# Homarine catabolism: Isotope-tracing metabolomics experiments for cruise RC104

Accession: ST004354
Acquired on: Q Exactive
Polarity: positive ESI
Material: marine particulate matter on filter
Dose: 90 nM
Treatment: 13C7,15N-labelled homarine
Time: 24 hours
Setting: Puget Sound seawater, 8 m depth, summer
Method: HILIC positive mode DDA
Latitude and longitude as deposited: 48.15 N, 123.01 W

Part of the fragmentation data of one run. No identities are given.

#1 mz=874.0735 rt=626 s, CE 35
- DOMINANT (25-100%): 177.044 179.041 218.276 283.050 285.047 287.044 338.051 340.047 342.045 393.051

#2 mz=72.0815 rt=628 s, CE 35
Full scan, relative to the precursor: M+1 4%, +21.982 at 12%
- DOMINANT (25-100%): 72.081
- INTERMEDIATE (5-25%): 55.055 57.058
- MINOR (0-5%): 53.039 56.050

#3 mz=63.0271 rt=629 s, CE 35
- DOMINANT (25-100%): 61.011 63.027
- MINOR (0-5%): 59.967

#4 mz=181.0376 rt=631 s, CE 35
- DOMINANT (25-100%): 55.029 77.892 83.062 83.088 87.033 107.086 111.081 129.895 131.957 135.117

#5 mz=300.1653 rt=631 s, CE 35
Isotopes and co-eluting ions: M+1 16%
- DOMINANT (25-100%): 61.023 163.061 173.168 196.060 226.845 240.750 293.869 300.166

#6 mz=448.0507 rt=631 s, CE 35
- DOMINANT (25-100%): 62.959 88.064 103.046 125.995 160.091 179.041 181.038 191.118 329.661

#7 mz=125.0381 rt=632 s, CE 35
- DOMINANT (25-100%): 97.077 102.022 120.033
- INTERMEDIATE (5-25%): 66.926 78.929 120.015 121.991 125.038

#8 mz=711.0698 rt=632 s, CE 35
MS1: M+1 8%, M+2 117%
- DOMINANT (25-100%): 88.064 177.044 179.041 283.050 285.047 336.053 338.050 340.047
- INTERMEDIATE (5-25%): 71.038 287.044

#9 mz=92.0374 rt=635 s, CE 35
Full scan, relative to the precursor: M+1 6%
- DOMINANT (25-100%): 52.019
- INTERMEDIATE (5-25%): 57.896 63.016 65.027 66.022 69.997 72.886 72.998 92.037

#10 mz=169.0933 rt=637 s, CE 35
- DOMINANT (25-100%): 104.074 124.006
- INTERMEDIATE (5-25%): 105.996 122.085 151.083 169.093
- MINOR (0-5%): 74.932 125.108 133.968 151.979

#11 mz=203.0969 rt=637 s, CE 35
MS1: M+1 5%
- DOMINANT (25-100%): 157.092 203.097
- INTERMEDIATE (5-25%): 128.065

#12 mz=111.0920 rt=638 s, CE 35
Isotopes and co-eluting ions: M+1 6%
- DOMINANT (25-100%): 111.092
- INTERMEDIATE (5-25%): 70.066
